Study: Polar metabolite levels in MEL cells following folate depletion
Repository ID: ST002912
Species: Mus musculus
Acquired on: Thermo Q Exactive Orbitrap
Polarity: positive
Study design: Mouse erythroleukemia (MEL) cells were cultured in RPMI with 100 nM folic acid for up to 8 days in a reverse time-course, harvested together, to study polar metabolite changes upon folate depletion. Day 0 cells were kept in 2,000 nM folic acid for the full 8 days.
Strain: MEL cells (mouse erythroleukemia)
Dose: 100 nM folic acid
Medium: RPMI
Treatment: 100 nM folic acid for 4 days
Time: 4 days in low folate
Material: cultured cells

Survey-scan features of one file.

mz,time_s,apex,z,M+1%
351.032,592,1.9e5,-,-
509.091,592,1.8e5,-,-
447.071,594,5.1e4,-,-
353.096,595,5.1e5,1,9
480.113,595,4.8e5,1,10
395.161,595,4.1e5,1,9
500.149,595,4.1e5,1,44
464.135,595,2.9e5,1,10
369.073,595,2.8e5,-,-
470.144,595,2.6e5,1,6
445.072,595,2.3e5,-,-
264.054,595,2.1e5,-,-
273.253,595,2.1e5,-,-
378.123,595,1.9e5,-,-
256.012,595,1.7e5,-,-
538.337,595,1.5e5,-,-
183.992,597,6.1e5,-,-
115.123,597,5.8e5,-,-
345.105,597,5.6e5,1,6
346.061,597,4.9e5,-,-
263.054,597,4.6e5,-,-
227.033,597,4.1e5,-,-
490.225,597,2.2e5,-,-
347.063,597,2.0e5,-,-
263.002,597,1.9e5,-,-
366.024,597,1.7e5,-,-
390.124,597,1.6e5,-,-
339.065,597,1.5e5,-,-
482.197,598,6.7e4,-,-
88.076,599,4.7e5,-,-
360.150,599,4.5e5,-,-
560.079,599,4.5e5,-,-
102.128,599,2.6e5,-,-
265.079,599,2.1e5,-,-
344.206,599,1.7e5,-,-
449.116,599,1.5e5,1,37
358.980,599,1.1e5,-,-
376.017,599,1.1e5,-,-
548.170,599,1.1e5,-,-
483.202,599,1.0e5,-,-
507.113,599,1.0e5,-,-
295.114,599,1.0e5,-,-
352.055,599,1.0e5,-,-
165.088,601,5.8e5,-,-
116.071,601,3.0e5,-,-
284.032,601,2.4e5,-,-
309.128,601,1.6e5,-,-
285.119,601,1.6e5,-,-
375.040,601,1.6e5,-,-
374.096,601,1.6e5,-,-
365.105,601,1.3e5,-,-
302.084,601,1.3e5,-,-
272.138,601,1.0e5,-,-
535.122,601,1.0e5,-,-
252.108,601,9.6e4,-,-
405.198,601,9.6e4,-,-
278.087,601,9.4e4,-,-
381.079,601,8.1e4,-,-
490.176,601,8.0e4,-,-
288.253,601,7.8e4,-,-
302.231,601,7.2e4,-,-
347.050,601,7.0e4,-,-
391.018,601,6.5e4,-,-
318.177,601,6.0e4,-,-
286.113,601,5.9e4,-,-
303.067,603,2.1e5,-,-
281.062,604,4.2e5,1,22
184.141,604,4.1e5,-,-
74.024,604,4.1e5,-,-
351.041,604,3.3e5,1,24
760.584,604,2.6e5,-,-
219.097,604,2.2e5,-,-
611.101,604,2.0e5,-,-
148.079,604,1.9e5,-,-
156.026,604,1.6e5,-,-
147.169,604,1.5e5,-,-
256.013,604,1.3e5,-,-
87.092,604,1.2e5,-,-
330.263,604,1.2e5,-,-
332.046,604,1.1e5,-,-
335.063,604,8.0e4,-,-
326.070,604,7.7e4,-,-
434.334,604,7.2e4,-,-
280.188,604,7.2e4,-,-
319.044,604,7.2e4,-,-
325.049,604,7.2e4,-,-
305.029,604,7.0e4,-,-
365.207,604,6.8e4,-,-
331.111,604,6.5e4,-,-
292.141,604,6.3e4,-,-
464.120,604,6.2e4,-,-
322.017,604,6.2e4,-,-
348.023,604,5.7e4,-,-
328.125,604,5.4e4,-,-
148.054,606,5.2e5,-,-
340.027,606,3.7e5,-,-
136.062,606,3.5e5,-,-
197.041,606,2.3e5,-,-
89.107,606,1.9e5,-,-
122.071,606,1.6e5,-,-
